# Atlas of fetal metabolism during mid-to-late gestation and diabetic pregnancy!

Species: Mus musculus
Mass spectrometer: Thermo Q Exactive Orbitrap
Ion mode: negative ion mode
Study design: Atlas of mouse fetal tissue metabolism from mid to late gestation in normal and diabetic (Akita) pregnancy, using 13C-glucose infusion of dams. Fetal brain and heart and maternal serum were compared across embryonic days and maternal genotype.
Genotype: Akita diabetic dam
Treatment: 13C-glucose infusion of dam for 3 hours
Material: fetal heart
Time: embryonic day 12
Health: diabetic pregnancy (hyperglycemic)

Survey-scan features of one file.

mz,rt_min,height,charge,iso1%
138.945,18.96,2.9e4,-,-
724.611,18.96,2.7e4,-,-
626.718,18.96,2.7e4,-,-
604.672,18.96,2.7e4,-,-
526.762,18.96,2.6e4,-,-
141.953,18.96,2.5e4,-,-
366.868,18.96,2.5e4,-,-
376.809,18.96,2.5e4,-,-
511.735,18.96,2.4e4,-,-
198.875,18.96,2.4e4,-,-
154.935,18.96,2.2e4,-,-
134.924,18.96,2.2e4,-,-
182.904,18.96,2.1e4,-,-
341.819,18.96,2.1e4,-,-
764.630,18.96,2.1e4,-,-
224.882,18.96,2.0e4,-,-
824.566,18.96,1.9e4,-,-
604.736,18.96,1.8e4,-,-
198.961,18.96,1.8e4,-,-
864.521,18.96,1.7e4,-,-
642.665,18.96,1.7e4,-,-
154.894,18.96,1.7e4,-,-
522.726,18.96,1.6e4,-,-
139.992,18.96,1.6e4,-,-
74.973,18.96,1.5e4,-,-
808.594,18.96,1.5e4,-,-
184.946,18.96,1.5e4,-,-
420.799,19.02,2.2e5,-,-
254.871,19.02,2.1e5,-,-
278.851,19.02,1.9e5,-,-
480.736,19.02,1.7e5,-,-
141.972,19.02,1.4e5,-,-
115.974,19.02,1.2e5,-,-
218.913,19.02,1.2e5,-,-
300.859,19.02,1.1e5,-,-
177.930,19.02,1.0e5,-,-
398.816,19.02,1.0e5,-,-
360.796,19.02,1.0e5,-,-
382.843,19.02,6.9e4,-,-
242.894,19.02,6.7e4,-,-
134.969,19.02,6.6e4,-,-
422.797,19.02,6.6e4,-,-
159.005,19.02,5.5e4,-,-
256.869,19.02,5.3e4,-,-
504.781,19.02,5.2e4,-,-
159.964,19.02,4.7e4,-,-
119.000,19.02,4.3e4,-,-
460.753,19.02,4.2e4,-,-
138.934,19.02,4.0e4,-,-
360.861,19.02,3.8e4,-,-
98.947,19.02,3.3e4,-,-
196.925,19.02,3.2e4,-,-
174.923,19.02,2.9e4,-,-
301.827,19.02,2.6e4,-,-
202.900,19.02,2.6e4,-,-
182.909,19.02,2.6e4,-,-
862.523,19.02,2.5e4,-,-
406.823,19.02,2.5e4,-,-
202.917,19.02,2.4e4,-,-
620.646,19.02,2.4e4,-,-
740.585,19.02,2.2e4,-,-
840.540,19.02,2.2e4,-,-
704.628,19.02,2.1e4,-,-
503.749,19.02,2.0e4,-,-
500.745,19.02,1.7e4,-,-
581.693,19.02,1.6e4,-,-
116.973,19.08,1.6e5,-,-
458.755,19.08,1.1e5,-,-
414.765,19.08,1.1e5,-,-
294.825,19.08,7.8e4,-,-
482.734,19.08,7.0e4,-,-
116.967,19.08,6.1e4,-,-
116.950,19.08,4.6e4,-,-
116.975,19.08,4.6e4,-,-
240.857,19.08,4.4e4,-,-
194.948,19.08,3.9e4,-,-
702.629,19.08,3.6e4,-,-
582.691,19.08,3.4e4,-,-
182.980,19.08,2.7e4,-,-
72.952,19.08,2.7e4,-,-
115.015,19.08,2.6e4,-,-
682.647,19.08,2.4e4,-,-
561.713,19.08,2.0e4,-,-
644.691,19.08,1.9e4,-,-
720.601,19.08,1.9e4,-,-
611.692,19.08,1.8e4,-,-
630.669,19.08,1.7e4,-,-
116.992,19.13,7.3e4,-,-
520.754,19.13,6.9e4,-,-
596.666,19.13,5.8e4,-,-
542.736,19.13,5.7e4,-,-
416.763,19.13,4.7e4,-,-
150.958,19.13,2.7e4,-,-
72.966,19.13,2.6e4,-,-
400.815,19.13,2.6e4,-,-
560.708,19.13,2.3e4,-,-
569.700,19.13,2.2e4,-,-
562.712,19.13,2.1e4,-,-
756.559,19.13,1.6e4,-,-
880.495,19.13,1.4e4,-,-
